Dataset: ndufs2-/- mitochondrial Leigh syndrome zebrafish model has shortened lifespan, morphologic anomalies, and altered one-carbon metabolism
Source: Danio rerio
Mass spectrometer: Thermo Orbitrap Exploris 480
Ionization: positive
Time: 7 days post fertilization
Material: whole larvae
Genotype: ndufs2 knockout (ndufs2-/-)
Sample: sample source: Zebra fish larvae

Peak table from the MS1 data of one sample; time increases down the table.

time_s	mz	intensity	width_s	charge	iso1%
114	104.993	1.3e5	44	-	-
114	735.566	1.3e5	21	-	-
114	438.380	1.1e5	23	-	-
114	800.547	9.7e4	24	-	-
116	358.208	1.5e5	27	-	-
116	685.204	1.2e5	27	-	-
117	268.133	1.2e5	47	-	-
120	845.660	1.2e5	14	-	-
120	251.103	8.6e4	7	-	-
122	810.594	2.2e5	11	-	-
122	792.624	1.8e5	62	-	-
123	304.213	6.2e5	90	-	-
123	806.595	1.4e5	10	-	-
123	717.528	1.1e5	27	-	-
123	570.459	9.1e4	23	-	-
123	758.224	8.3e4	9	-	-
124	467.334	9.6e4	9	-	-
124	270.316	8.2e4	17	-	-
126	86.060	2.0e5	112	-	-
126	279.098	1.1e5	27	-	-
127	207.018	1.2e5	31	-	-
129	793.627	1.1e5	26	-	-
129	204.087	9.1e4	29	-	-
130	102.055	8.7e4	21	-	-
130	744.496	8.2e4	9	-	-
133	174.077	1.4e5	37	-	-
133	804.624	1.3e5	40	-	-
133	266.197	9.7e4	14	-	-
134	786.507	2.1e5	73	-	-
134	802.538	1.5e5	79	-	-
134	828.614	1.1e5	19	-	-
134	176.144	8.7e4	13	-	-
134	526.433	8.5e4	17	-	-
134	214.253	8.2e4	17	-	-
136	144.066	1.3e5	47	-	-
136	806.596	1.1e5	10	-	-
137	829.557	3.1e5	122	-	-
137	814.538	3.0e5	79	-	-
137	152.082	1.1e5	24	-	-
137	155.082	1.1e5	29	-	-
137	193.002	9.8e4	54	-	-
137	120.102	9.2e4	7	-	-
137	170.097	8.7e4	23	-	-
139	148.097	6.9e5	43	-	-
139	84.510	4.4e5	23	-	-
139	235.120	1.1e5	10	-	-
139	690.508	1.0e5	24	-	-
139	156.114	1.0e5	29	-	-
140	802.480	1.7e5	69	-	-
140	305.216	1.2e5	69	-	-
140	796.623	9.9e4	53	-	-
140	788.524	9.6e4	27	-	-
142	822.593	1.3e5	99	-	-
142	786.485	1.2e5	22	-	-
142	784.527	9.9e4	17	-	-
142	204.087	9.5e4	7	-	-
143	845.531	3.5e5	83	1	29
143	163.133	1.2e5	52	-	-
143	800.541	9.8e4	16	-	-
144	828.553	6.1e5	82	-	-
144	896.773	2.2e5	54	-	-
144	482.406	1.4e5	97	-	-
144	806.594	1.2e5	13	-	-
144	812.674	8.8e4	20	-	-
146	161.092	2.1e5	32	-	-
146	719.580	1.7e5	60	-	-
146	787.569	1.1e5	47	-	-
146	765.564	8.4e4	19	-	-
147	165.114	5.6e5	76	-	-
147	119.090	1.7e5	151	-	-
147	787.510	9.9e4	54	-	-
149	815.542	1.8e5	77	-	-
149	112.087	1.7e5	79	-	-
149	193.109	1.5e5	19	-	-
149	771.514	1.4e5	141	-	-
149	214.254	1.1e5	7	-	-
149	685.204	1.0e5	44	-	-
149	801.687	1.0e5	33	-	-
149	176.144	8.3e4	13	-	-
150	84.622	1.2e6	54	-	-
150	768.556	1.2e6	87	-	-
150	785.590	1.2e6	64	-	-
150	89.620	7.6e5	66	-	-
150	168.066	7.4e5	29	-	-
150	760.609	4.6e5	49	1	50
150	150.055	3.8e5	29	-	-
150	830.512	3.1e5	124	-	-
150	84.286	2.8e5	30	-	-
150	88.062	2.8e5	9	-	-
150	147.077	2.7e5	40	-	-
150	688.529	2.3e5	62	-	-
150	99.056	2.1e5	111	-	-
150	228.196	1.8e5	119	-	-
150	770.562	1.5e5	86	-	-
150	753.565	1.5e5	49	-	-
150	192.124	1.5e5	32	-	-
150	760.623	1.3e5	40	-	-
150	717.528	1.3e5	47	-	-
150	267.186	1.3e5	103	-	-
150	235.120	1.2e5	24	-	-
150	88.174	1.1e5	73	-	-
150	676.548	9.5e4	23	-	-
150	758.224	8.1e4	19	-	-
152	702.545	2.6e5	104	1	37
152	761.567	2.5e5	34	-	-
152	818.512	1.8e5	59	-	-
152	798.603	1.4e5	26	-	-
152	802.634	1.3e5	26	-	-
152	776.619	1.3e5	7	-	-
152	787.671	1.2e5	29	-	-
152	800.618	1.1e5	14	-	-
152	803.484	9.5e4	11	-	-
152	226.776	9.2e4	26	-	-
152	813.549	8.1e4	16	-	-
152	850.609	8.1e4	16	-	-
153	172.153	2.5e5	180	-	-
153	791.628	1.2e5	104	-	-
153	718.596	8.9e4	23	-	-
153	188.129	8.9e4	26	-	-
155	118.123	1.5e6	102	-	-
155	132.066	8.4e5	179	-	-
155	806.550	1.7e5	26	-	-
155	785.655	1.5e5	104	-	-
155	791.565	1.1e5	33	-	-
155	189.096	9.2e4	34	-	-
155	89.843	9.2e4	36	-	-
156	120.102	1.1e5	63	-	-
157	720.546	1.4e5	23	-	-
157	146.981	1.3e5	44	-	-
157	761.619	1.1e5	14	-	-
157	735.603	9.7e4	26	-	-
157	716.561	8.2e4	11	-	-
159	136.112	2.3e5	137	-	-
159	128.071	2.1e5	83	-	-
159	526.433	1.0e5	100	-	-
160	743.543	1.1e5	69	-	-
163	158.082	1.5e6	53	1	8
163	831.515	2.0e5	106	-	-
163	177.096	1.5e5	60	-	-
163	119.126	1.4e5	81	-	-
163	279.098	1.3e5	59	-	-
163	706.586	1.2e5	46	-	-
163	689.533	1.2e5	100	-	-
163	752.551	8.5e4	11	-	-
165	188.092	8.8e5	100	-	-
165	124.087	7.0e5	46	-	-
165	162.059	6.9e5	97	-	-
165	268.133	8.7e4	11	-	-
165	355.369	8.1e4	14	-	-
166	810.593	2.7e5	43	-	-
166	690.508	8.9e4	11	-	-
169	181.092	1.9e5	46	-	-
169	288.193	1.7e5	36	-	-
170	838.635	1.0e5	56	-	-
172	86.097	8.3e5	7	-	-
172	104.107	4.8e5	6	-	-
172	102.128	1.6e5	64	-	-
172	155.155	1.4e5	42	-	-
172	108.081	1.0e5	49	-	-
173	760.564	4.6e5	46	1	53
173	89.731	3.2e5	10	-	-
173	737.582	1.9e5	17	-	-
173	143.082	1.9e5	79	-	-
173	332.332	1.7e5	23	-	-
173	776.619	1.4e5	20	-	-
173	100.076	1.4e5	87	-	-
173	704.561	1.3e5	36	-	-
173	122.097	1.3e5	96	-	-
173	802.634	1.2e5	41	-	-
173	193.109	1.1e5	31	-	-
173	797.655	1.1e5	36	-	-
173	95.086	1.0e5	19	-	-
173	828.614	8.9e4	34	-	-
175	84.622	1.2e6	21	-	-
175	300.181	3.8e5	146	-	-
175	814.690	2.4e5	19	-	-
175	166.108	1.9e5	94	-	-
175	156.077	1.7e5	110	-	-
175	214.254	1.3e5	80	-	-
175	839.565	1.2e5	70	-	-
175	152.071	1.1e5	33	-	-
175	784.527	9.8e4	19	-	-
175	87.055	8.8e4	27	-	-
177	800.618	1.1e5	11	-	-
177	838.609	1.1e5	16	-	-
177	286.202	1.0e5	40	-	-
179	100.112	3.3e5	119	-	-
179	238.142	3.1e5	79	-	-
179	761.568	2.5e5	14	-	-
179	139.123	2.5e5	69	-	-
179	199.164	1.9e5	81	-	-
179	814.598	1.7e5	57	-	-
179	848.618	1.3e5	53	-	-
179	160.097	1.2e5	63	-	-
179	716.561	1.1e5	11	-	-
179	720.546	1.1e5	10	-	-
179	570.459	1.0e5	24	-	-
179	626.524	8.8e4	31	-	-
179	171.126	8.8e4	14	-	-
179	163.133	8.7e4	6	-	-
